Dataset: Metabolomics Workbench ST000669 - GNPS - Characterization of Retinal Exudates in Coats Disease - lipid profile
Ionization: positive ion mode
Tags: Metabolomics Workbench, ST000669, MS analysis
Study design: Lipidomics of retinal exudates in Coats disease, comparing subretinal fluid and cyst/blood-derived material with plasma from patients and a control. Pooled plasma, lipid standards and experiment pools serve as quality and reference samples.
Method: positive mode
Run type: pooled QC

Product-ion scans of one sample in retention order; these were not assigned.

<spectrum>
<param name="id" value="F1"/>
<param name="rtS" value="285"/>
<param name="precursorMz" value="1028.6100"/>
<mz_array>509.1833 565.2452 621.3073 638.3339 1028.6094</mz_array>
<intensity_array>0.04 0.08 1.00 0.38 0.11</intensity_array>
</spectrum>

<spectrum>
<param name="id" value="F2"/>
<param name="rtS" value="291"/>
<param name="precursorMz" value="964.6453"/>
<mz_array>344.3498 621.3072 622.2842 627.3151 638.3264 645.3265 964.6483</mz_array>
<intensity_array>0.02 0.09 0.02 0.40 0.03 0.15 1.00</intensity_array>
</spectrum>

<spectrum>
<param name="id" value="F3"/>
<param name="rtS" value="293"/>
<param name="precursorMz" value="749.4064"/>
<mz_array>87.0548 129.0531 129.1020 643.2915 719.2820 749.4060</mz_array>
<intensity_array>0.17 0.05 0.62 1.00 0.05 0.48</intensity_array>
</spectrum>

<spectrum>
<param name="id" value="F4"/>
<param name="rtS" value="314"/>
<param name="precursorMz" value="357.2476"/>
<mz_array>162.9475 180.9528 236.2376 236.9808 264.2703 316.1892 338.9697 340.3566 348.2443 357.2514</mz_array>
<intensity_array>0.18 0.06 0.07 0.07 0.07 0.08 0.08 0.44 0.34 1.00</intensity_array>
</spectrum>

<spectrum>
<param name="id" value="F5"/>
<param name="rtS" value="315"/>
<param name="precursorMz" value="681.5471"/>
<mz_array>468.4776 492.4789 498.4846 621.3107 622.4741 664.4563 681.5527</mz_array>
<intensity_array>0.02 0.02 0.17 0.02 0.31 0.02 1.00</intensity_array>
</spectrum>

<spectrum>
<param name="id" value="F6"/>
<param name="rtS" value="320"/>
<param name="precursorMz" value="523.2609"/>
<mz_array>107.0504 131.0482 131.0845 144.0528 159.0208 159.0802 215.0829 253.1217 348.2500 523.2579</mz_array>
<intensity_array>0.09 0.03 0.07 0.04 0.09 0.48 0.12 0.09 0.03 1.00</intensity_array>
</spectrum>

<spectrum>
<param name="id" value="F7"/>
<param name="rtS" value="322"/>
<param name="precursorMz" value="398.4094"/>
<mz_array>59.0625 398.4099</mz_array>
<intensity_array>1.00 0.34</intensity_array>
</spectrum>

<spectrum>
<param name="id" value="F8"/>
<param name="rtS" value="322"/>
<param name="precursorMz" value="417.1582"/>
<mz_array>147.1185 162.9467 223.0459 228.9996 271.2125 357.2446 357.2573 357.7617 361.0876 417.1554</mz_array>
<intensity_array>0.12 0.07 0.06 0.11 0.11 0.05 0.10 0.07 0.13 1.00</intensity_array>
</spectrum>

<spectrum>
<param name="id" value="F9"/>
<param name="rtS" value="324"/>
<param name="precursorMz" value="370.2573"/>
<mz_array>55.0585 139.1070 162.9482 222.0117 240.0299 262.2453 262.2606 361.2391 361.2554 370.2581</mz_array>
<intensity_array>0.02 0.03 0.17 0.04 0.05 0.04 0.04 0.03 0.21 1.00</intensity_array>
</spectrum>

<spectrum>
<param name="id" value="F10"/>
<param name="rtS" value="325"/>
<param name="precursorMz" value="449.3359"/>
<mz_array>59.0628 419.2416 431.3851 449.3379</mz_array>
<intensity_array>1.00 0.05 0.06 0.95</intensity_array>
</spectrum>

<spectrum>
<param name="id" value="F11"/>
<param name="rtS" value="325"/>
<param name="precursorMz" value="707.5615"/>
<mz_array>494.4935 500.4756 518.4955 524.4973 648.4921 707.5624</mz_array>
<intensity_array>0.02 0.01 0.01 0.12 0.23 1.00</intensity_array>
</spectrum>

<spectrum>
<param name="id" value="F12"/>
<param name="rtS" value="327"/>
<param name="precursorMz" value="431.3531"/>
<mz_array>165.0557 165.0935 165.1131 167.0673 175.0795 191.1030 371.2551 403.3542 413.3407 431.3551</mz_array>
<intensity_array>0.06 0.04 0.04 0.20 0.04 0.04 0.10 0.04 0.10 1.00</intensity_array>
</spectrum>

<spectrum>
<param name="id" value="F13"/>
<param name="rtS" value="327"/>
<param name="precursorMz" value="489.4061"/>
<mz_array>59.0626 165.0859 204.9792 431.3527 472.3170 472.3425 472.3529 489.4035</mz_array>
<intensity_array>0.17 0.01 0.01 0.04 0.01 0.01 0.04 1.00</intensity_array>
</spectrum>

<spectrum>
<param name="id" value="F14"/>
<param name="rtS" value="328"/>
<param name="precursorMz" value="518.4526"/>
<mz_array>88.1119 167.0639 184.0729 313.2816 324.2323 431.3369 431.3575 483.4207 500.4633 518.4559</mz_array>
<intensity_array>0.42 0.08 0.07 0.06 0.10 0.05 0.11 0.07 0.05 1.00</intensity_array>
</spectrum>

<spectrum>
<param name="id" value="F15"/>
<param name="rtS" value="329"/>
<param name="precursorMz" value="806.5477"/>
<mz_array>184.0726 354.1379 537.3441 550.3521 621.4352 650.4157 650.4402 661.4652 724.5361 806.5511</mz_array>
<intensity_array>0.16 0.02 0.02 0.03 0.03 0.02 0.03 0.16 0.04 1.00</intensity_array>
</spectrum>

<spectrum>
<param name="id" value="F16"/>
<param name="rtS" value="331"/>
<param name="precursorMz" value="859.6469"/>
<mz_array>413.2649 469.3276 469.3674 797.4718 799.5253</mz_array>
<intensity_array>1.00 0.23 0.09 0.04 0.12</intensity_array>
</spectrum>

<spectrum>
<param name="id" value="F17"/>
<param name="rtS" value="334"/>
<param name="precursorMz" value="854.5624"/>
<mz_array>391.2846 447.3475 577.5173 837.5483 854.5627</mz_array>
<intensity_array>0.08 0.05 1.00 0.14 0.33</intensity_array>
</spectrum>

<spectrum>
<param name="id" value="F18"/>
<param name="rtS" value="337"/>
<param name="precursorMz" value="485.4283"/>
<mz_array>59.0628 450.4412 485.4300</mz_array>
<intensity_array>0.71 0.13 1.00</intensity_array>
</spectrum>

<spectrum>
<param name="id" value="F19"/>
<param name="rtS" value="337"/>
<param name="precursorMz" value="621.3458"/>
<mz_array>225.0596 229.1037 279.1138 415.1674 509.1719 526.2131 556.2467 565.2477 574.2782 621.3381</mz_array>
<intensity_array>0.03 0.02 0.04 0.02 0.06 0.06 0.08 0.12 0.02 1.00</intensity_array>
</spectrum>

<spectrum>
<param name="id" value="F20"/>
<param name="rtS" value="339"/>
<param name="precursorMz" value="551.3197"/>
<mz_array>327.0785 383.1378 439.2057 469.3559 495.2639 533.4131 551.3253</mz_array>
<intensity_array>0.36 0.45 1.00 0.08 0.62 0.06 0.52</intensity_array>
</spectrum>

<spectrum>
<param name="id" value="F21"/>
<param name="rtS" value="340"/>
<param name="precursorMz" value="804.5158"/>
<mz_array>184.0733 219.1741 220.1779 221.1808 222.1827 787.5312</mz_array>
<intensity_array>0.36 0.93 1.00 0.43 0.08 0.32</intensity_array>
</spectrum>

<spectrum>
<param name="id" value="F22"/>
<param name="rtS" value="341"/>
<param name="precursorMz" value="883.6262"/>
<mz_array>100.1124 437.1914 446.1675 603.5300 604.5292 605.5416 606.5430 665.3217 866.5743 883.6213</mz_array>
<intensity_array>0.06 0.01 0.01 0.04 0.08 0.05 0.12 0.01 0.04 1.00</intensity_array>
</spectrum>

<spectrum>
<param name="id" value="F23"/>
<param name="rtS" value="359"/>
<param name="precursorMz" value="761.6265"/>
<mz_array>184.0729 703.5659</mz_array>
<intensity_array>0.30 1.00</intensity_array>
</spectrum>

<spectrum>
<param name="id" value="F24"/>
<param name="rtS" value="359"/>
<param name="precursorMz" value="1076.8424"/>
<mz_array>666.4789 725.5492 726.5624 1076.8368</mz_array>
<intensity_array>0.12 1.00 0.04 0.52</intensity_array>
</spectrum>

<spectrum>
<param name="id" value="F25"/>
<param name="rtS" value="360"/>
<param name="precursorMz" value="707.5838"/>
<mz_array>184.0731 185.0768 186.0776 187.0813 703.5703 707.5830</mz_array>
<intensity_array>0.22 0.10 0.14 0.04 0.02 1.00</intensity_array>
</spectrum>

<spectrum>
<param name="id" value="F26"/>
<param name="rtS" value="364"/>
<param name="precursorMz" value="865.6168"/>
<mz_array>184.0724 806.5686 807.5699 865.6182</mz_array>
<intensity_array>0.12 0.08 1.00 0.38</intensity_array>
</spectrum>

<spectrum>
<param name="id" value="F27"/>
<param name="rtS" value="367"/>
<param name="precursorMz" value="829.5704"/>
<mz_array>146.9823 184.0735 624.5062 645.4822 646.4866 769.4755 770.4783</mz_array>
<intensity_array>0.05 0.11 0.07 0.14 0.98 0.09 1.00</intensity_array>
</spectrum>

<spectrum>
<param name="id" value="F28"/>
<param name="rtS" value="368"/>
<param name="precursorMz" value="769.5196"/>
<mz_array>184.0730 579.5327 580.5354 752.5482</mz_array>
<intensity_array>0.10 0.11 1.00 0.08</intensity_array>
</spectrum>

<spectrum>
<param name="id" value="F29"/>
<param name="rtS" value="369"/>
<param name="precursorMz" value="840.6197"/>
<mz_array>184.0728 782.5647 840.6141</mz_array>
<intensity_array>0.14 1.00 0.22</intensity_array>
</spectrum>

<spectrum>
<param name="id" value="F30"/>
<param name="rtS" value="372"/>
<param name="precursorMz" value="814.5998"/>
<mz_array>184.0732 629.5421 756.5496</mz_array>
<intensity_array>0.20 0.04 1.00</intensity_array>
</spectrum>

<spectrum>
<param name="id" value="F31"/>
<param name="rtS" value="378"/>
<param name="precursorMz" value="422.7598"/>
<mz_array>124.9943 367.1934 419.2580 422.7616</mz_array>
<intensity_array>0.04 1.00 0.07 0.38</intensity_array>
</spectrum>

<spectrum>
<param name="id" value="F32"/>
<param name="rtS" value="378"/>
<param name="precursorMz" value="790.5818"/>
<mz_array>184.0726 369.3504 605.5494 649.5156 732.5499 756.5510 757.5579 781.5536 782.5646 783.5674</mz_array>
<intensity_array>0.95 0.15 0.19 0.39 1.00 0.29 0.20 0.12 0.61 0.12</intensity_array>
</spectrum>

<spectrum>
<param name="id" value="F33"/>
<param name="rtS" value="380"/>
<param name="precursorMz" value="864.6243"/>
<mz_array>184.0728 806.5661 864.6169</mz_array>
<intensity_array>0.14 1.00 0.22</intensity_array>
</spectrum>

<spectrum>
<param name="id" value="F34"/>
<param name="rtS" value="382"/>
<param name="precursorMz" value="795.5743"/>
<mz_array>184.0726 185.0767 579.5299 778.5656 782.5620 783.5615 784.5712 795.5694</mz_array>
<intensity_array>0.25 0.03 0.47 0.06 0.08 0.03 0.02 1.00</intensity_array>
</spectrum>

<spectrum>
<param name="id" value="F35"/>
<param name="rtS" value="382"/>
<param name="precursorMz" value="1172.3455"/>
<mz_array>184.0725 758.5666 780.5488 781.5496 782.5622 783.5629 804.5491 805.5568 806.5622 1172.3331</mz_array>
<intensity_array>0.19 0.59 0.63 0.13 0.91 0.21 1.00 0.13 0.12 0.93</intensity_array>
</spectrum>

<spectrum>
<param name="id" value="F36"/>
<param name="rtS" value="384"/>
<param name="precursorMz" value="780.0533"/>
<mz_array>184.0733 185.0763 758.5655 759.5695 760.5735</mz_array>
<intensity_array>0.70 0.09 0.71 1.00 0.49</intensity_array>
</spectrum>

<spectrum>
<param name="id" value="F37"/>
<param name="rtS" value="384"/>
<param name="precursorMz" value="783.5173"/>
<mz_array>125.0002 184.0727 185.0759 781.0634</mz_array>
<intensity_array>0.07 1.00 0.42 0.09</intensity_array>
</spectrum>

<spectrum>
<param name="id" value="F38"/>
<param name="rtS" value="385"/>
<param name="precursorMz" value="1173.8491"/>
<mz_array>184.0728 758.5643 759.5699 780.5448 782.5613 783.5648 806.5668 807.5735 808.5764 1173.8448</mz_array>
<intensity_array>0.18 0.52 0.23 0.08 1.00 0.45 0.46 0.22 0.11 0.24</intensity_array>
</spectrum>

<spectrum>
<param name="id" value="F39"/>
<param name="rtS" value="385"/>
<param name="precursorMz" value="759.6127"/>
<mz_array>86.0977 124.9997 184.0721 184.9609 185.0746 757.1432</mz_array>
<intensity_array>0.04 0.11 1.00 0.05 0.41 0.12</intensity_array>
</spectrum>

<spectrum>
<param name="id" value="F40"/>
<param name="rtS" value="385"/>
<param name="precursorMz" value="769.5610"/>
<mz_array>184.0723 579.5316 580.5323 597.4813 721.4806 758.5651 759.5681 760.5667 761.5651 769.5611</mz_array>
<intensity_array>0.38 0.06 0.67 0.14 0.16 1.00 0.16 0.13 0.09 0.41</intensity_array>
</spectrum>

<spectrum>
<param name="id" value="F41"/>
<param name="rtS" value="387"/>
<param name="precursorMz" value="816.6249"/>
<mz_array>184.0729 758.5657</mz_array>
<intensity_array>0.22 1.00</intensity_array>
</spectrum>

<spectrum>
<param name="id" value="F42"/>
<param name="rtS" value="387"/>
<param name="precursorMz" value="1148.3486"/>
<mz_array>184.0716 597.4786 721.4701 758.5640 759.5721 780.5480 781.5551 782.5651 1148.3329</mz_array>
<intensity_array>0.09 0.05 0.07 0.90 0.09 1.00 0.11 0.04 0.52</intensity_array>
</spectrum>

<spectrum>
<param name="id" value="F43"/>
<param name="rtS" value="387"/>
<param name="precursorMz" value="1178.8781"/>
<mz_array>184.0726 758.5627 759.5649 782.5655 783.5647 806.5626 807.5663 808.5797</mz_array>
<intensity_array>0.17 1.00 0.45 0.79 0.49 0.21 0.13 0.10</intensity_array>
</spectrum>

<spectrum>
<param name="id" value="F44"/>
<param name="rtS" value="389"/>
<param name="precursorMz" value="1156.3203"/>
<mz_array>184.0724 758.5634 759.5662 760.5682 761.5746 1156.3209</mz_array>
<intensity_array>0.10 0.52 0.86 0.59 0.21 1.00</intensity_array>
</spectrum>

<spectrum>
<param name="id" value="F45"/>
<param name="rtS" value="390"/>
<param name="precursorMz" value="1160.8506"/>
<mz_array>184.0729 758.5673 759.5681 780.5472 781.5503 782.5623 804.5507 805.5466 806.5617 1160.8356</mz_array>
<intensity_array>0.18 1.00 0.34 0.76 0.45 0.58 0.38 0.21 0.17 0.83</intensity_array>
</spectrum>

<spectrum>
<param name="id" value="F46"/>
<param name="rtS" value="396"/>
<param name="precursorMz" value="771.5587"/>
<mz_array>184.0725 185.0757 717.5981 758.5656 759.5692 760.5759 761.5790 771.5650</mz_array>
<intensity_array>0.33 0.04 0.02 0.24 0.07 0.02 0.01 1.00</intensity_array>
</spectrum>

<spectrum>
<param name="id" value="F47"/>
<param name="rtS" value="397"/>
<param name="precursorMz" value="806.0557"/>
<mz_array>184.0726 185.0755 623.5032 747.4950 758.5655 759.5632 784.5762 785.5840 786.5862 806.0641</mz_array>
<intensity_array>1.00 0.07 0.06 0.06 0.09 0.09 0.52 0.61 0.28 0.05</intensity_array>
</spectrum>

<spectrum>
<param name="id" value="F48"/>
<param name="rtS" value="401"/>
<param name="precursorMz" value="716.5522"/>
<mz_array>184.0733 575.5014 716.5510</mz_array>
<intensity_array>0.23 0.39 1.00</intensity_array>
</spectrum>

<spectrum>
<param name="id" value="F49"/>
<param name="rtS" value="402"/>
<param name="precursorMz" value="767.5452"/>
<mz_array>184.0732 185.0762 626.5198 758.5662 759.5701</mz_array>
<intensity_array>1.00 0.15 0.15 1.00 0.77</intensity_array>
</spectrum>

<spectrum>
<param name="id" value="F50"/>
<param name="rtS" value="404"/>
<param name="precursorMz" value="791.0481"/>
<mz_array>184.0721 478.3286 502.3261 503.3296 504.3444 662.9281 732.5942 758.5580 782.5618 791.0500</mz_array>
<intensity_array>0.38 0.08 0.07 0.03 0.03 0.03 0.04 0.16 0.21 1.00</intensity_array>
</spectrum>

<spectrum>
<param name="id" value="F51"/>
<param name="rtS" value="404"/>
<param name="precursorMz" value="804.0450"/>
<mz_array>184.0719 478.3251 502.3207 528.3469 601.5132 675.9364 758.5640 782.5624 783.5661 784.5770</mz_array>
<intensity_array>0.60 0.10 0.07 0.07 0.07 0.06 0.19 1.00 0.06 0.53</intensity_array>
</spectrum>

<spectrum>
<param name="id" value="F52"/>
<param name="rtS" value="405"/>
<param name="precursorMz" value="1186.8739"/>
<mz_array>184.0726 758.5632 780.5455 784.5790 785.5826 796.5833 806.5576 807.5661 808.5640 808.5906</mz_array>
<intensity_array>0.38 1.00 0.35 0.99 0.45 0.38 0.64 0.33 0.34 0.41</intensity_array>
</spectrum>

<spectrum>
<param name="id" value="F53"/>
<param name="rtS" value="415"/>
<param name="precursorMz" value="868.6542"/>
<mz_array>184.0730 810.5983 868.6450</mz_array>
<intensity_array>0.15 1.00 0.22</intensity_array>
</spectrum>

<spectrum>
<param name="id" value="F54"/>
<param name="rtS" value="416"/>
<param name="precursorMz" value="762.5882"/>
<mz_array>184.0730 185.0763 186.0778 760.1521 762.5843</mz_array>
<intensity_array>0.32 0.14 0.06 0.02 1.00</intensity_array>
</spectrum>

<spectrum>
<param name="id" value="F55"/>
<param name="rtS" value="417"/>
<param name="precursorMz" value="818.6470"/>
<mz_array>184.0738 760.5831 784.5813</mz_array>
<intensity_array>0.44 1.00 0.05</intensity_array>
</spectrum>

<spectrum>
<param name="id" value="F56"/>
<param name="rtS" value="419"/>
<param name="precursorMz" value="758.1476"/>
<mz_array>184.0727</mz_array>
<intensity_array>1.00</intensity_array>
</spectrum>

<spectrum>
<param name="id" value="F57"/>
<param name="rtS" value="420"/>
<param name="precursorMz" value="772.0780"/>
<mz_array>184.0726 185.0758 599.4954 723.4875 724.4964 760.5797 761.5839 766.5687 772.0675</mz_array>
<intensity_array>1.00 0.09 0.04 0.07 0.04 0.53 0.34 0.14 0.17</intensity_array>
</spectrum>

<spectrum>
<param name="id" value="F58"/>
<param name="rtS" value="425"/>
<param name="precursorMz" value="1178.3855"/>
<mz_array>184.0727 760.5801 761.5833 784.5812 786.5934 787.6038 808.5832 810.5960 811.6051 1178.3763</mz_array>
<intensity_array>0.18 0.72 0.09 0.05 1.00 0.17 0.06 0.81 0.12 0.18</intensity_array>
</spectrum>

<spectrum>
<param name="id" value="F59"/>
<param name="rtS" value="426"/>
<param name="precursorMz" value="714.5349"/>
<mz_array>264.2660 282.2820 293.2830 337.2736 378.2776 460.2821 551.4957 573.5181 573.5328 714.5361</mz_array>
<intensity_array>0.11 0.02 0.04 0.51 0.20 0.04 0.07 0.05 0.03 1.00</intensity_array>
</spectrum>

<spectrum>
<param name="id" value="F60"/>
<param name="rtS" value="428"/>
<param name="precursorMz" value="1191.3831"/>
<mz_array>184.0721 760.5826 786.5974 787.6017 808.5818 809.5803 810.5947 811.5997 1191.3832</mz_array>
<intensity_array>0.11 0.05 1.00 0.19 0.10 0.09 0.56 0.10 0.16</intensity_array>
</spectrum>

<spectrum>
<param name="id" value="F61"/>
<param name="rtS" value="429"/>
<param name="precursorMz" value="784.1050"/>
<mz_array>184.0733 185.0764 760.5822 761.5864 762.5923 763.5919</mz_array>
<intensity_array>1.00 0.06 0.08 0.14 0.17 0.10</intensity_array>
</spectrum>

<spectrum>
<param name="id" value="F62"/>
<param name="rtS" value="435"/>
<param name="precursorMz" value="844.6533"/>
<mz_array>184.0730 786.5978</mz_array>
<intensity_array>0.16 1.00</intensity_array>
</spectrum>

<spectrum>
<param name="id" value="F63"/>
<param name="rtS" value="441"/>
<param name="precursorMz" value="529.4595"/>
<mz_array>161.0962 203.1043 219.1714 233.1843 235.1667 259.1655 417.3326 473.4079 487.4592 529.4629</mz_array>
<intensity_array>0.11 0.09 0.10 0.02 0.12 0.06 0.06 0.04 0.07 1.00</intensity_array>
</spectrum>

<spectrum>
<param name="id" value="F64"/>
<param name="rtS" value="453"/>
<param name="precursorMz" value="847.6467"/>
<mz_array>184.0733 185.0761 760.5892 787.5983 788.6007 789.6130 847.6342</mz_array>
<intensity_array>0.18 0.02 0.05 0.01 0.02 0.17 1.00</intensity_array>
</spectrum>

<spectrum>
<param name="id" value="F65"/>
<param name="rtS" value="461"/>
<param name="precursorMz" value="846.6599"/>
<mz_array>184.0733 788.6113</mz_array>
<intensity_array>0.18 1.00</intensity_array>
</spectrum>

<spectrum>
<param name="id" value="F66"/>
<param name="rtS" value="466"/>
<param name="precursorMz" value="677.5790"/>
<mz_array>59.0622 579.5325 617.1782 677.5795</mz_array>
<intensity_array>0.28 0.03 0.34 1.00</intensity_array>
</spectrum>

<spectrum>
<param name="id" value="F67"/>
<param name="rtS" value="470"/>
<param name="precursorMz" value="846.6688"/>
<mz_array>184.0725 788.6113</mz_array>
<intensity_array>0.15 1.00</intensity_array>
</spectrum>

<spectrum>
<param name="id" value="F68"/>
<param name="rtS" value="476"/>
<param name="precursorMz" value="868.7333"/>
<mz_array>184.0740 630.6187 792.6705 808.6368 809.5505 810.6003 816.6226 868.7247</mz_array>
<intensity_array>0.13 0.05 0.07 0.04 0.06 1.00 0.05 0.91</intensity_array>
</spectrum>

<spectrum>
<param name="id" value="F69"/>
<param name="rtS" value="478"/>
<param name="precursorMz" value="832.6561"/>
<mz_array>184.0740 361.2746 472.3527 612.6102 649.5133 670.6187 773.5151 774.6365 803.1193 832.6591</mz_array>
<intensity_array>0.08 0.03 0.03 0.02 0.05 0.01 0.03 0.11 0.03 1.00</intensity_array>
</spectrum>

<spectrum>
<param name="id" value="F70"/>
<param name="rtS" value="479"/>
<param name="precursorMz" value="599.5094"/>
<mz_array>59.0641 550.4893 599.5104</mz_array>
<intensity_array>0.19 0.02 1.00</intensity_array>
</spectrum>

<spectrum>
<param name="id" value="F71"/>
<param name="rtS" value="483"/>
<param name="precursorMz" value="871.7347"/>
<mz_array>184.0727 813.6782 871.7286</mz_array>
<intensity_array>0.17 1.00 0.14</intensity_array>
</spectrum>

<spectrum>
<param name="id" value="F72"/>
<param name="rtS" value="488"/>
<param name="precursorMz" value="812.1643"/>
<mz_array>184.0728 750.5679 776.5845 787.6663 788.6688 793.6677 809.6441 810.5958 810.6500 812.1545</mz_array>
<intensity_array>1.00 0.09 0.08 0.20 0.17 0.09 0.33 0.11 0.27 0.33</intensity_array>
</spectrum>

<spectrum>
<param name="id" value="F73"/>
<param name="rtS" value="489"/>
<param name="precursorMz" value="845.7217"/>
<mz_array>184.0729 758.5631 787.6602 845.7235</mz_array>
<intensity_array>0.18 0.05 1.00 0.09</intensity_array>
</spectrum>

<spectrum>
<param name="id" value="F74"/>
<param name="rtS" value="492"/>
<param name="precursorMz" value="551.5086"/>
<mz_array>149.0598 150.0627 151.0658 421.3571 422.3590 477.4041 478.4227 534.4730 534.4932 551.5138</mz_array>
<intensity_array>0.23 0.21 0.17 0.42 0.50 0.22 0.77 0.19 0.15 1.00</intensity_array>
</spectrum>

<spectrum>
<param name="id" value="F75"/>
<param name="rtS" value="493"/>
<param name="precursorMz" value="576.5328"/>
<mz_array>133.0823 462.9810 559.3795 576.5340</mz_array>
<intensity_array>0.02 0.02 0.07 1.00</intensity_array>
</spectrum>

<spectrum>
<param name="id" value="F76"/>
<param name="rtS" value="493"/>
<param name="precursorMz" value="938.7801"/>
<mz_array>149.0228 167.0337 279.1589 391.2827 419.3505 475.4117 531.4756 548.5016 851.6620 938.7714</mz_array>
<intensity_array>0.17 0.05 0.07 1.00 0.16 0.34 0.06 0.53 0.05 0.19</intensity_array>
</spectrum>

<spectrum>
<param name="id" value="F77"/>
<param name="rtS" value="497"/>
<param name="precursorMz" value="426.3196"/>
<mz_array>118.9215 162.9506 184.0673 262.2498 336.8601 417.3152 426.3191</mz_array>
<intensity_array>0.01 0.08 0.02 0.08 0.02 0.17 1.00</intensity_array>
</spectrum>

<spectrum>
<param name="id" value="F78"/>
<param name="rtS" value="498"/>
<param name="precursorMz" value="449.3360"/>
<mz_array>59.0627 449.3359</mz_array>
<intensity_array>0.84 1.00</intensity_array>
</spectrum>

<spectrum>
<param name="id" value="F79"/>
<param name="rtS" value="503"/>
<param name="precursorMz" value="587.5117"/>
<mz_array>59.0628 59.0839 370.3511 557.3110 570.4164</mz_array>
<intensity_array>1.00 0.04 0.05 0.06 0.10</intensity_array>
</spectrum>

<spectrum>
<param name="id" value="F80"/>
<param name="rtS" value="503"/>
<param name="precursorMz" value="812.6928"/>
<mz_array>184.0728 264.2675 614.6221 632.6328 650.6509 794.6794 801.6907</mz_array>
<intensity_array>0.41 0.22 0.13 0.44 0.04 1.00 0.05</intensity_array>
</spectrum>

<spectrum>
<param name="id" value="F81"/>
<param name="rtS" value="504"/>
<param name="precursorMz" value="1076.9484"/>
<mz_array>419.3485 475.4140 529.4619 531.4689 531.4901 548.4996 1076.9548</mz_array>
<intensity_array>0.23 0.54 0.22 0.09 0.06 1.00 0.15</intensity_array>
</spectrum>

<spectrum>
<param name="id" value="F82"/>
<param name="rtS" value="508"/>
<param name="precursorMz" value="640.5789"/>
<mz_array>339.2851 341.3027 605.5458 623.5416 640.5804</mz_array>
<intensity_array>0.33 0.39 1.00 0.04 0.50</intensity_array>
</spectrum>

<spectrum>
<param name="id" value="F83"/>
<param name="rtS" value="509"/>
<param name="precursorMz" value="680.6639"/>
<mz_array>59.0622 439.2006 495.2613 551.3281 604.5932 607.3909 663.4505 680.6611</mz_array>
<intensity_array>0.13 0.02 0.06 0.05 0.04 0.05 0.24 1.00</intensity_array>
</spectrum>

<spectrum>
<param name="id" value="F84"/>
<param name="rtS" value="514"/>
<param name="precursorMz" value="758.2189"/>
<mz_array>184.0732 221.0833 281.0501 299.0608 341.0176 355.0687 415.0328 429.0876 503.1036 758.2179</mz_array>
<intensity_array>0.07 0.03 0.14 0.02 0.07 0.04 0.05 0.07 0.12 1.00</intensity_array>
</spectrum>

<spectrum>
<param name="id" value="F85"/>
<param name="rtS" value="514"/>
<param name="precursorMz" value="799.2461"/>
<mz_array>59.0621 149.0221 184.0708 279.1637 391.2795 392.2840 786.5895 787.6487 796.6849 799.2440</mz_array>
<intensity_array>0.09 0.03 0.15 0.01 0.10 0.09 0.02 0.01 0.02 1.00</intensity_array>
</spectrum>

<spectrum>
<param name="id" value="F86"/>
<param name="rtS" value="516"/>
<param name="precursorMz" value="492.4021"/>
<mz_array>102.1283 251.0417 363.1741 419.2264 419.2424 475.2732 475.3045 492.3978</mz_array>
<intensity_array>1.00 0.06 0.24 0.08 0.14 0.04 0.25 0.23</intensity_array>
</spectrum>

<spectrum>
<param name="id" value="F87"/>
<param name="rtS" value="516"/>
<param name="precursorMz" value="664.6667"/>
<mz_array>59.0625 279.2898 297.2951 608.3960 629.5301 629.5567 646.6314 647.5468 647.6556 664.6737</mz_array>
<intensity_array>0.22 0.14 0.06 0.24 0.06 0.25 0.59 0.47 0.09 1.00</intensity_array>
</spectrum>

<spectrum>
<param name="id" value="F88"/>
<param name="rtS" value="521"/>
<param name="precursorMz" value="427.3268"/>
<mz_array>136.9234 162.9445 180.9508 185.1247 222.0174 418.3171 418.3442 427.3255</mz_array>
<intensity_array>0.03 0.12 0.03 0.03 0.06 0.19 0.04 1.00</intensity_array>
</spectrum>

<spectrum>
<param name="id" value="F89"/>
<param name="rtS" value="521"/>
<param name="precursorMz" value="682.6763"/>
<mz_array>59.0635 88.1161 264.2673 619.6295 665.4343 682.6707</mz_array>
<intensity_array>0.16 0.01 0.04 0.04 0.16 1.00</intensity_array>
</spectrum>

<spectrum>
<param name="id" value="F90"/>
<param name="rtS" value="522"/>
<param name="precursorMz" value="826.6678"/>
<mz_array>184.0723 643.6149 654.6096 767.5959 778.5992 797.1364 808.7092 814.6863 815.6981 826.6630</mz_array>
<intensity_array>0.16 0.01 0.02 0.02 0.04 0.01 0.01 0.02 0.16 1.00</intensity_array>
</spectrum>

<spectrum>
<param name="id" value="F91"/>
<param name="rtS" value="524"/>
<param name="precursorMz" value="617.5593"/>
<mz_array>59.0619 369.3594 370.3330 370.3576 558.1638 617.5656</mz_array>
<intensity_array>0.28 0.10 0.10 0.22 0.08 1.00</intensity_array>
</spectrum>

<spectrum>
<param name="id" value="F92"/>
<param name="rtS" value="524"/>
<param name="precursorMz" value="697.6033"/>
<mz_array>59.0628 147.1194 293.2090 294.2156 311.2184 312.2251 369.3495 370.3550 680.5643 697.5955</mz_array>
<intensity_array>0.07 0.05 0.12 0.09 0.10 0.11 0.69 1.00 0.22 0.65</intensity_array>
</spectrum>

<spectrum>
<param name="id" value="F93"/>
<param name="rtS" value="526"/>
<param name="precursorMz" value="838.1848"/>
<mz_array>654.6123 655.6165 778.6001 779.6056 838.1822</mz_array>
<intensity_array>0.67 0.14 1.00 0.28 0.18</intensity_array>
</spectrum>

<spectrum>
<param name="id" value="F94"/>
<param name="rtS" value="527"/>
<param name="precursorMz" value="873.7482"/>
<mz_array>184.0731 786.5966 815.6936</mz_array>
<intensity_array>0.20 0.06 1.00</intensity_array>
</spectrum>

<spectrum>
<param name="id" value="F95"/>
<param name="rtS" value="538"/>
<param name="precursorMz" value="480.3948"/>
<mz_array>88.1128 89.1155 281.0375 372.9624 411.8153 420.3204 463.3831 480.3897</mz_array>
<intensity_array>1.00 0.29 0.17 0.10 0.16 0.72 0.17 0.81</intensity_array>
</spectrum>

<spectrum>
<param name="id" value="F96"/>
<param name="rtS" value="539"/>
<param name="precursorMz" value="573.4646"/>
<mz_array>59.0630 384.3084 415.2723 573.4592</mz_array>
<intensity_array>0.46 0.02 0.08 1.00</intensity_array>
</spectrum>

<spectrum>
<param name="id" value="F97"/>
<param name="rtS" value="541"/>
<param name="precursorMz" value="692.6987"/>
<mz_array>59.0634 517.4427 517.4691 577.5198 634.6467 657.6569 672.6230 675.5812 675.6069 692.6993</mz_array>
<intensity_array>0.21 0.14 0.12 0.08 0.15 0.03 0.08 0.03 0.03 1.00</intensity_array>
</spectrum>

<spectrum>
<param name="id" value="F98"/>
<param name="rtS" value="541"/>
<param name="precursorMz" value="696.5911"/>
<mz_array>275.2035 293.2092 311.2172 369.3505 581.5430 633.6415 651.6300 678.6601 679.5348 696.5975</mz_array>
<intensity_array>0.04 0.12 0.17 1.00 0.13 0.04 0.04 0.11 0.05 0.39</intensity_array>
</spectrum>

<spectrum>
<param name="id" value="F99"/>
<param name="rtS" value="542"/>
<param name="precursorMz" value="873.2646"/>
<mz_array>59.0636 184.0713 786.6181 815.6926 852.7119 873.2598</mz_array>
<intensity_array>0.03 0.09 0.08 0.21 0.01 1.00</intensity_array>
</spectrum>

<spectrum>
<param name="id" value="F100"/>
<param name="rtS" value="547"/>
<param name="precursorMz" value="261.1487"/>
<mz_array>71.9542 98.9760 99.9780 141.0044 158.9951 159.9986 160.0396 200.0255 201.0264 201.0679</mz_array>
<intensity_array>0.10 1.00 0.37 0.25 0.54 0.43 0.10 0.18 0.11 0.13</intensity_array>
</spectrum>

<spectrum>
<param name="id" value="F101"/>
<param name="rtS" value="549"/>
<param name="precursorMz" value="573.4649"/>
<mz_array>59.0624 573.4647</mz_array>
<intensity_array>0.30 1.00</intensity_array>
</spectrum>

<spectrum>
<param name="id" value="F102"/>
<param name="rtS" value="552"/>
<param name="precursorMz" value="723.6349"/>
<mz_array>59.0622 369.3439 608.5520 660.6688 663.4500 664.6478 665.6398 705.6959 706.5202 723.6328</mz_array>
<intensity_array>0.17 0.04 0.03 0.04 0.04 0.10 0.08 0.03 0.07 1.00</intensity_array>
</spectrum>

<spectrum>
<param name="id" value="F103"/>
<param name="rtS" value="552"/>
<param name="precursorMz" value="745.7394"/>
<mz_array>88.1128 184.0736 745.7392</mz_array>
<intensity_array>0.93 0.04 1.00</intensity_array>
</spectrum>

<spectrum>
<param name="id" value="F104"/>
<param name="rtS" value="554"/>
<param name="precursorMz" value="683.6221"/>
<mz_array>257.2230 367.3322 368.3379 369.3502 370.3541 648.5735 683.6259</mz_array>
<intensity_array>0.02 0.05 0.07 0.18 0.28 0.11 1.00</intensity_array>
</spectrum>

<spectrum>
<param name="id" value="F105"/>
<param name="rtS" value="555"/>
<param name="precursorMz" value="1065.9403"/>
<mz_array>149.0234 279.1585 360.3519 391.2833 640.6246 675.6612 1065.9320</mz_array>
<intensity_array>0.15 0.07 0.05 1.00 0.80 0.30 0.24</intensity_array>
</spectrum>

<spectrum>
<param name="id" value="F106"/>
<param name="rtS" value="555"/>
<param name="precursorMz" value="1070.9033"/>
<mz_array>413.2649 680.6185 1070.8900</mz_array>
<intensity_array>0.94 1.00 0.88</intensity_array>
</spectrum>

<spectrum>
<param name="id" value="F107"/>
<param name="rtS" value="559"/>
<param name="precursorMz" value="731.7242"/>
<mz_array>74.0980 184.0732 369.3499 370.3545 713.7044 714.8266 731.7222</mz_array>
<intensity_array>0.27 0.46 0.09 0.10 0.02 0.07 1.00</intensity_array>
</spectrum>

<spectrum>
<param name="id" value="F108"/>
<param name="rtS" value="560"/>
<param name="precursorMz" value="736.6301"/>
<mz_array>437.3646 439.3807 463.3789 549.4882 575.5079 577.5166 640.6227 701.5641 719.5922 736.6404</mz_array>
<intensity_array>0.11 0.11 0.24 0.05 0.06 0.44 0.08 0.14 0.10 1.00</intensity_array>
</spectrum>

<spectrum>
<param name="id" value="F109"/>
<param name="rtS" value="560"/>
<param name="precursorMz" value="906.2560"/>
<mz_array>184.0735 221.0836 281.0497 295.1020 341.0175 355.0688 415.0373 429.0895 889.2246 906.2563</mz_array>
<intensity_array>0.01 0.03 0.03 0.01 0.05 0.12 0.01 0.18 0.02 1.00</intensity_array>
</spectrum>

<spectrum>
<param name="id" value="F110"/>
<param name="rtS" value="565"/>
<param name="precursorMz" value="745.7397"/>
<mz_array>88.1129 745.7385</mz_array>
<intensity_array>0.89 1.00</intensity_array>
</spectrum>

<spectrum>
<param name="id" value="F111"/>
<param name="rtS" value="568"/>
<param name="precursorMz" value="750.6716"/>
<mz_array>88.1131 343.1491 477.3846 479.4030 549.4904 732.7025 733.6569 750.6696</mz_array>
<intensity_array>0.17 0.01 0.01 0.01 0.01 0.01 0.01 1.00</intensity_array>
</spectrum>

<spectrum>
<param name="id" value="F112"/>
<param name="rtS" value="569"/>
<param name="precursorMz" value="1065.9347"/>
<mz_array>149.0238 261.1471 279.1597 391.2847 408.3023 640.6239 658.6092 675.6667 1065.9281</mz_array>
<intensity_array>0.18 0.07 0.05 1.00 0.06 0.86 0.04 0.27 0.33</intensity_array>
</spectrum>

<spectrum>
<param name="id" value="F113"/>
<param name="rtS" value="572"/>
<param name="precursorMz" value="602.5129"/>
<mz_array>88.1123 212.1180 525.2276 602.5126</mz_array>
<intensity_array>0.43 0.15 0.02 1.00</intensity_array>
</spectrum>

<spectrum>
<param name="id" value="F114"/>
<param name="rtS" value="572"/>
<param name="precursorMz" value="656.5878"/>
<mz_array>309.0441 369.3525 383.3242 439.3740 467.4097 579.3404 591.3728 621.4073 639.4266 656.5928</mz_array>
<intensity_array>0.09 1.00 0.05 0.11 0.05 0.04 0.13 0.06 0.06 0.32</intensity_array>
</spectrum>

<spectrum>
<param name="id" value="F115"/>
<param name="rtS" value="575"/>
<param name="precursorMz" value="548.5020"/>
<mz_array>107.0489 149.0614 163.1083 167.0710 219.1760 419.3485 475.4062 531.3961 531.4498 548.5070</mz_array>
<intensity_array>0.21 0.48 0.17 0.33 0.13 0.76 1.00 0.26 0.26 0.55</intensity_array>
</spectrum>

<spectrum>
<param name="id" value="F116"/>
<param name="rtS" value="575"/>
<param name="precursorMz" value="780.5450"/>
<mz_array>184.0714 223.0459 474.3256 475.3203 575.5026 597.4839 721.4747 745.6188 763.6156 780.5461</mz_array>
<intensity_array>0.02 0.01 0.02 0.03 0.02 0.07 0.10 0.18 0.04 1.00</intensity_array>
</spectrum>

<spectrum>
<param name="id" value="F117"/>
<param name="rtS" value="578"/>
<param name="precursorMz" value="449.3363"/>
<mz_array>59.0628 419.3146 449.3393</mz_array>
<intensity_array>0.92 0.06 1.00</intensity_array>
</spectrum>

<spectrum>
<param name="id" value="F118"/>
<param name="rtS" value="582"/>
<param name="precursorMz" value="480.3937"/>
<mz_array>88.1134 89.1166 90.1153 372.9653 403.0229 420.3209</mz_array>
<intensity_array>1.00 0.43 0.05 0.13 0.07 0.09</intensity_array>
</spectrum>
